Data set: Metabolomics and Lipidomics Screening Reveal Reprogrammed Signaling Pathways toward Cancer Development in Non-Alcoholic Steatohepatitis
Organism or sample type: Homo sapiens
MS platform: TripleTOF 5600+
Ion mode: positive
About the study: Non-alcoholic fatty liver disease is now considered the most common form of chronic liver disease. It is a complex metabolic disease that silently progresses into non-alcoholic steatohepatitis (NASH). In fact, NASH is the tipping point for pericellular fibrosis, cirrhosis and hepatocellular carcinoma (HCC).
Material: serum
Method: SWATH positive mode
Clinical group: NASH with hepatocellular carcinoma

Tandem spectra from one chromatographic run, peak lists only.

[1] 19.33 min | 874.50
872.559:3 871.547:6 870.574:12 870.058:4 869.564:19 868.458:4 864.581:4 861.020:3 860.493:3 859.528:6 857.598:5 856.588:17 855.591:58 854.587:100 852.491:3 851.564:6 850.650:5 837.567:8 678.432:3 617.208:3 577.517:3 133.086:4

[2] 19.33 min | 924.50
922.555:7 922.026:6 921.666:4 921.554:24 920.544:48 919.541:100 918.638:4 917.527:3 913.019:4 912.519:4 910.557:5 908.281:4 906.244:4 904.814:4 904.567:4 903.575:4 902.508:3 901.469:4 900.619:11 694.373:4 692.384:4 284.334:4

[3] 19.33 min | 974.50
971.560:6 970.068:7 969.655:5 966.669:5 966.567:6 965.585:28 964.571:42 963.568:100 962.583:9 962.156:13 960.136:5 957.598:5 956.415:12 956.158:7 953.640:8 953.511:9 952.628:6 916.205:9 844.228:6 676.423:8 562.350:6 528.557:6

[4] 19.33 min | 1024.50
1024.499:13 1021.419:16 1020.710:13 1018.679:20 1017.955:19 1016.500:23 1016.415:15 1015.445:17 1013.634:15 1011.880:13 1011.163:13 1010.629:31 1009.589:52 1009.038:19 1008.598:80 1007.594:100 1007.457:16 1003.445:27 1001.822:13 964.885:19 741.523:18 546.360:14

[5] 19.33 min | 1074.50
1072.508:27 1070.578:20 1069.856:18 1069.663:19 1068.731:18 1060.521:24 1059.738:20 1059.380:31 1058.652:24 1058.521:33 1058.107:27 1056.605:20 1055.949:34 1054.941:30 1053.098:20 1052.625:46 1051.616:100 946.262:19 944.192:19 563.338:23 562.325:18 284.332:18

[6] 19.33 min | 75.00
72.083:8 70.065:5 69.045:17 65.038:3 61.030:13 60.079:5 60.048:4 59.050:100 55.055:6 53.038:4 53.003:10

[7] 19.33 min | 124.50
122.095:5 122.032:11 121.091:3 121.030:100 120.088:4 119.088:3 118.087:22 109.010:4 108.080:3 93.035:21 91.053:4 80.026:14 79.056:3 73.065:6 72.082:7 70.067:4 66.042:6 65.039:89 59.072:5 59.050:12 58.066:17

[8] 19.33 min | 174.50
158.155:15 151.029:5 150.027:31 149.024:100 135.044:6 122.032:6 121.027:25 93.032:6 66.041:5 65.038:16

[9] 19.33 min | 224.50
220.181:3 205.157:10 150.025:14 149.022:100 121.027:16 93.032:3 65.037:5 57.069:4

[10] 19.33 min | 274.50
206.089:4 205.085:10 151.028:4 150.025:33 149.022:100 121.029:8 57.069:5

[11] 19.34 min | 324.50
320.122:5 319.220:4 319.114:19 318.119:39 317.115:100 307.266:5 305.301:3 304.299:9 302.145:18 301.141:71 300.999:5 297.242:6 283.260:3 279.233:8 279.160:6 205.085:5 165.979:4 149.023:13 147.081:7 112.896:3 91.054:3 59.060:8

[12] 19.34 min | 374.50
368.322:26 365.274:20 362.233:25 361.223:39 359.278:25 356.394:35 355.289:32 355.078:39 335.278:18 331.266:36 329.252:19 319.269:19 273.066:30 259.155:53 227.202:25 221.155:22 185.082:100 181.047:18 163.078:28 149.023:69 129.018:70 112.895:18

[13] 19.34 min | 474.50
465.337:62 464.328:29 463.339:60 461.328:33 459.286:31 457.280:76 455.349:43 447.347:63 445.329:47 445.119:32 437.335:32 429.334:32 387.326:27 384.209:26 383.205:100 341.300:33 341.018:43 309.132:81 253.071:99 209.080:27 207.063:33 181.047:49

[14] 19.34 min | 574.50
571.341:6 570.429:7 569.420:4 567.282:6 565.347:6 563.339:13 562.330:14 561.488:8 561.323:5 559.473:8 557.454:4 554.387:5 551.634:7 551.328:10 550.632:15 319.118:13 318.121:25 317.118:100 302.149:23 301.144:81 279.161:14 205.085:5

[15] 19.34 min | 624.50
621.399:28 620.441:17 619.486:50 619.414:18 617.445:38 617.188:22 616.170:30 615.430:38 614.446:16 614.210:19 613.203:45 612.186:48 611.178:60 610.180:100 609.378:20 608.379:19 607.384:45 601.463:21 600.469:20 356.070:18 355.070:62 184.073:28

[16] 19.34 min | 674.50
674.509:29 670.367:37 667.427:50 666.433:41 665.429:96 664.452:50 663.413:61 661.460:29 659.364:29 658.478:43 657.392:52 655.404:100 654.408:52 653.413:86 652.431:30 651.408:33 461.362:47 443.354:45 429.088:50 383.199:31 184.071:100 165.091:29

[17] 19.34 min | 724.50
722.492:41 721.414:6 720.534:6 719.381:7 711.522:7 711.390:6 710.462:11 710.405:9 709.440:29 708.485:9 706.491:5 705.581:16 705.443:8 704.576:59 703.571:100 703.405:5 702.400:8 701.549:6 700.508:8 700.440:6 184.073:73 133.086:7

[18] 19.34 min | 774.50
772.480:10 768.539:28 767.532:51 766.536:100 762.575:17 760.583:11 760.232:18 759.228:23 758.569:13 758.488:10 758.223:25 758.184:11 757.558:32 757.415:11 756.555:29 754.517:19 753.495:34 752.527:12 749.516:14 284.335:14 281.059:12 184.074:43

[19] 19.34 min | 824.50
820.517:6 817.642:5 816.527:10 815.517:7 813.552:9 812.567:17 811.566:62 810.568:100 810.397:4 809.437:4 807.563:9 806.561:9 805.586:5 804.541:4 802.558:5 794.544:5 793.524:8 528.551:4 479.264:4 184.077:4 177.117:4 133.088:5

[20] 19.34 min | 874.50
871.567:4 870.572:7 869.554:14 868.547:4 866.542:4 864.589:4 862.869:4 862.541:5 861.475:4 860.524:4 859.539:6 858.521:4 857.607:9 856.584:19 855.827:4 855.584:56 854.583:100 853.634:6 852.511:4 837.562:4 603.540:4 577.531:6

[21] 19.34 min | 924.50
922.546:8 922.026:5 921.549:25 920.683:5 920.543:54 919.544:100 918.362:5 916.597:6 913.991:5 913.001:7 909.566:6 908.243:5 907.276:5 905.563:8 904.662:9 903.565:6 902.016:5 901.654:5 900.618:11 812.282:6 692.380:5 495.247:6

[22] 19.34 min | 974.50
971.585:9 970.698:13 970.590:15 970.161:8 966.562:17 965.899:8 965.581:31 964.740:13 964.565:73 963.570:100 959.578:10 958.612:8 957.607:12 956.817:8 956.647:8 956.547:8 955.641:8 954.547:9 952.156:13 562.323:11 497.242:13 495.237:11

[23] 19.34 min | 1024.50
1022.872:13 1022.583:14 1019.564:11 1018.612:23 1018.572:13 1017.410:15 1014.655:15 1012.662:13 1011.064:17 1010.619:25 1009.605:14 1009.446:27 1008.582:61 1007.596:100 1006.650:13 1006.507:19 1005.625:15 1005.499:15 1003.472:17 1000.856:15 873.001:13 562.335:17

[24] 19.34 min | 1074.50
1072.576:38 1071.595:29 1070.609:32 1067.716:26 1062.777:26 1062.589:32 1060.851:36 1060.207:26 1058.682:26 1058.581:23 1057.957:39 1056.628:45 1055.582:49 1055.227:23 1054.967:57 1054.755:40 1053.952:49 1052.795:39 1052.622:51 1052.084:26 1051.627:100 562.327:33

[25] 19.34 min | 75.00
72.078:5 70.064:5 70.041:7 69.044:20 61.035:7 60.079:5 60.041:9 59.048:100 58.063:5 56.049:3 55.056:4 53.038:12 52.999:15 51.021:4

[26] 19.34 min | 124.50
122.031:8 121.027:100 118.084:19 93.032:22 80.025:11 66.042:7 65.038:90 59.049:8 58.064:11

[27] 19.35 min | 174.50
158.153:17 151.028:3 150.025:32 149.022:100 135.041:6 133.065:5 122.032:4 121.027:20 102.089:3 93.032:7 66.040:5 65.038:15

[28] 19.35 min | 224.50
220.184:4 205.160:8 159.066:3 150.026:17 149.024:100 121.030:14 65.039:4 57.070:3

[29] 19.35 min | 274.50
206.091:3 205.085:10 151.029:4 150.026:32 149.023:100 121.029:9 60.081:3 57.071:5

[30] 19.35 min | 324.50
319.221:4 319.113:17 318.259:5 318.117:36 317.215:6 317.114:100 315.218:4 307.264:6 304.298:13 303.143:3 302.143:17 301.142:77 300.995:6 297.237:9 279.233:7 279.157:5 227.199:4 175.113:4 149.023:15 147.079:8 112.896:5 91.054:4

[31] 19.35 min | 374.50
368.313:57 365.272:21 362.240:34 361.224:32 356.383:26 355.277:42 355.067:31 349.274:22 347.254:20 331.260:25 307.259:20 305.250:21 301.138:20 273.067:29 259.154:58 227.196:45 185.080:100 181.048:19 163.073:28 149.021:83 147.075:20 129.017:59

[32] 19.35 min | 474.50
465.351:75 464.326:29 463.342:60 461.324:34 457.281:53 455.351:36 447.348:59 445.332:38 445.119:44 437.341:30 429.336:40 429.089:30 427.323:29 383.206:100 341.307:64 341.019:45 309.134:68 253.071:96 227.202:34 207.065:31 181.051:49 163.074:29

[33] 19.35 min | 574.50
570.425:4 567.311:5 565.358:7 563.347:8 562.323:8 561.494:7 559.475:5 557.453:3 553.313:3 551.630:4 551.330:6 550.630:11 519.412:3 319.119:13 318.121:30 317.117:100 302.146:13 301.143:53 280.166:3 279.161:12 205.088:5 149.025:4

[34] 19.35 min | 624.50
621.393:27 619.488:39 619.391:17 617.458:34 616.426:15 616.178:26 615.438:36 614.188:17 613.189:36 612.174:50 611.374:16 611.181:66 610.183:100 609.463:24 607.374:27 606.365:19 605.403:17 603.403:17 601.456:21 355.069:61 281.050:15 184.071:20

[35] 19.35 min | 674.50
672.475:43 669.343:27 666.410:27 665.425:74 664.462:60 663.187:28 661.395:56 659.443:37 658.331:37 657.376:41 656.426:47 655.394:100 654.421:69 653.442:67 653.275:28 652.407:29 651.432:36 430.092:27 429.090:43 383.213:30 341.020:31 184.073:84

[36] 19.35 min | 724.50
722.500:39 719.415:6 715.382:6 714.469:8 712.406:8 711.470:6 710.449:12 709.435:20 708.486:9 707.488:5 706.488:9 706.420:5 705.572:14 705.419:5 704.572:49 703.571:100 702.547:7 702.482:9 701.554:15 701.402:8 317.116:5 184.072:73

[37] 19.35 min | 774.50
772.490:10 769.601:7 768.534:21 767.535:44 766.535:100 765.517:7 763.407:7 762.356:8 760.220:11 759.515:8 759.225:17 758.573:9 758.239:18 757.566:8 756.551:19 754.484:8 753.541:8 753.488:16 750.532:9 749.509:10 184.073:31 133.086:7

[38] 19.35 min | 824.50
820.541:5 819.503:6 818.536:6 817.503:4 816.493:5 815.505:7 813.586:4 812.556:16 811.568:46 810.560:100 809.464:4 808.559:6 806.577:6 804.476:4 803.997:4 802.537:5 795.001:4 794.532:9 793.520:7 291.232:5 184.074:5 133.086:4

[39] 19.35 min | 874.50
871.552:5 870.552:9 869.558:12 868.529:3 866.590:4 859.526:3 857.569:6 856.574:17 856.469:4 855.583:48 854.579:100 852.800:4 850.774:5 850.627:6 837.563:6 660.410:3 577.514:4 551.499:4 479.252:4 133.085:3

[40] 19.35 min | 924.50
922.917:9 922.557:9 922.031:7 921.772:4 921.530:21 920.534:43 919.537:100 917.472:7 912.519:7 909.487:4 907.538:5 906.243:6 905.500:5 904.527:4 903.576:8 900.600:10 882.242:7 734.377:4 627.540:6 495.245:4 479.251:4 472.577:5

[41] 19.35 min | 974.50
968.560:19 966.546:8 965.562:42 964.570:61 964.183:10 963.576:100 962.989:9 962.716:7 962.454:7 962.161:9 961.456:7 960.912:8 958.163:11 956.152:8 955.514:10 954.616:11 952.651:8 951.520:7 902.167:7 884.231:8 562.341:9 495.231:8

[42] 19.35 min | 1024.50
1022.657:30 1021.678:12 1020.794:16 1019.513:12 1016.363:40 1015.567:16 1014.667:28 1013.420:14 1012.980:25 1009.877:19 1009.666:36 1009.593:42 1008.600:100 1007.594:84 1006.729:28 1005.549:16 1004.540:19 1002.651:15 1001.524:22 1000.979:19 637.176:16 532.348:20

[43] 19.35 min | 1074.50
1069.590:46 1065.639:55 1064.744:46 1063.122:24 1062.640:28 1061.652:64 1059.728:48 1056.810:48 1055.863:37 1055.520:46 1054.900:36 1054.632:51 1054.541:36 1053.934:94 1053.625:64 1052.611:100 1052.366:42 1051.618:45 1029.856:24 946.178:34 562.319:27 284.329:33

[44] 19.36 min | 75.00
70.064:7 69.043:20 67.054:5 61.028:20 60.080:6 60.046:11 59.048:100 53.994:5 53.036:9 53.001:21

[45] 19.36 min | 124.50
122.094:5 122.032:7 121.026:86 118.083:25 108.077:5 100.074:3 94.035:4 93.032:26 91.053:3 80.023:12 79.054:6 73.063:7 72.078:3 66.042:6 65.037:100 59.071:6 59.048:14 58.064:17

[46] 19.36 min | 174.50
163.121:3 163.035:3 158.153:20 158.090:3 151.028:4 150.025:27 149.022:100 135.043:3 122.032:6 121.027:28 107.084:3 107.049:4 102.090:3 93.032:5 91.051:4 73.064:3 66.040:3 65.038:12 57.069:3

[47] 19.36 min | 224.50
220.185:5 219.177:4 207.164:4 205.160:12 150.028:15 149.024:100 121.030:11

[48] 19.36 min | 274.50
205.085:9 151.029:3 150.026:25 149.023:100 121.029:7 60.081:3 57.070:4

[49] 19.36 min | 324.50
319.224:4 319.110:19 318.116:31 317.113:100 307.246:7 304.298:13 303.149:5 302.139:15 301.139:70 300.993:5 297.240:5 283.254:6 279.230:7 279.159:6 205.085:4 175.109:6 163.073:5 149.022:12 147.079:9 112.895:5 91.054:6 59.060:5

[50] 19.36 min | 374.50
371.224:24 369.320:23 368.314:100 365.266:29 363.248:23 361.309:24 361.221:35 356.380:26 355.277:49 341.248:31 335.270:23 331.259:36 329.251:25 273.066:35 259.154:58 227.198:79 203.141:23 185.079:85 163.074:35 149.022:97 129.018:54 106.085:29

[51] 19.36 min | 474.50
465.353:66 464.326:57 463.341:60 461.324:44 459.279:41 457.279:72 455.357:35 447.347:60 445.331:41 445.122:36 429.338:37 429.094:29 403.322:31 383.208:86 341.309:90 341.019:41 309.135:75 253.072:100 235.062:32 227.201:38 207.066:30 181.051:52

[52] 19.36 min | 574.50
571.338:10 570.417:6 569.426:6 567.305:15 565.353:12 564.334:10 563.339:19 562.326:25 561.488:9 560.476:7 559.467:13 556.443:7 553.304:7 551.628:8 551.305:7 550.627:24 319.114:11 318.116:24 317.114:100 302.144:21 301.140:89 279.157:10

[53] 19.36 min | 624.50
621.394:50 619.477:51 618.449:23 617.450:36 616.176:27 615.440:52 614.185:25 613.336:20 613.192:47 612.176:54 611.346:22 611.184:72 610.180:100 609.448:20 607.373:27 605.238:24 603.360:23 600.466:26 356.067:23 355.067:85 221.083:25 184.072:38

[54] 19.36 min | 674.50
671.379:40 666.431:75 665.436:65 664.450:53 663.434:89 662.440:50 659.417:37 659.349:46 658.469:43 658.379:36 657.383:63 655.393:95 654.433:85 653.448:58 652.422:49 651.407:46 579.214:36 430.092:46 429.089:85 355.071:32 341.018:35 184.074:100

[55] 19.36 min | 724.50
722.507:49 721.481:8 718.576:6 715.476:7 712.520:7 710.459:7 709.467:17 708.485:12 707.464:9 705.580:12 705.405:7 705.350:8 704.585:43 703.576:100 703.434:7 702.566:8 701.542:16 701.402:9 700.536:7 685.480:6 668.464:5 184.073:79

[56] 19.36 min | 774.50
772.482:9 770.536:8 769.523:10 768.526:29 767.520:62 766.530:100 766.266:8 760.589:10 759.225:10 758.221:11 757.557:8 756.551:25 755.499:8 754.557:13 753.475:14 752.532:19 750.512:10 749.509:14 719.400:8 284.328:8 184.073:29 177.116:9

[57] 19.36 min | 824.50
820.521:3 819.495:4 816.544:4 815.510:4 814.577:4 813.543:7 812.566:16 811.558:45 810.560:100 807.553:5 806.565:8 805.507:9 803.804:4 801.561:3 801.456:3 800.562:3 793.528:9

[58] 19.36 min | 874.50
871.490:4 871.039:3 870.553:6 869.539:18 867.502:4 863.565:5 863.417:3 862.519:3 859.547:6 857.562:6 856.573:19 855.580:60 855.451:5 855.403:4 854.587:100 852.547:3 837.562:9 603.514:3 575.499:3 335.261:3

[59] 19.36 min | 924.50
922.536:8 922.034:5 921.641:5 921.531:25 920.645:8 920.542:48 919.543:100 918.638:6 918.548:7 916.591:5 914.529:6 913.549:7 912.775:6 911.564:12 910.559:5 907.268:6 906.446:6 901.619:6 900.630:6 808.321:5 627.533:5 479.267:5

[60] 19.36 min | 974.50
972.651:18 971.427:18 970.687:18 969.055:19 965.603:16 965.546:26 964.575:78 963.558:100 963.467:14 962.595:15 962.227:15 962.147:16 960.178:20 958.603:12 957.541:15 957.034:14 956.176:23 951.449:15 950.879:12 840.076:13 558.238:12 495.234:18

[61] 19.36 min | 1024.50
1022.768:16 1017.633:20 1015.649:14 1014.880:14 1014.624:26 1014.118:20 1013.457:23 1013.124:17 1012.691:26 1011.579:28 1010.629:21 1009.590:51 1008.760:23 1008.570:100 1007.591:97 1006.711:17 1004.611:16 1000.556:37 986.929:17 563.226:17 562.332:22 558.229:17

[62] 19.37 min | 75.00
73.066:11 72.079:10 70.064:7 69.044:21 65.038:4 60.080:3 60.050:10 59.050:100 58.065:4 58.026:3 56.048:5 55.055:3 54.004:4 53.036:6 53.002:18

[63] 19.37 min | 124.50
122.097:5 122.034:10 121.029:100 119.091:4 118.086:45 114.092:4 108.085:5 107.076:4 94.060:3 93.065:4 93.035:24 83.047:4 80.026:10 79.056:4 73.066:7 72.081:6 66.043:6 65.039:96 61.030:3 59.073:7 59.049:17 58.065:18
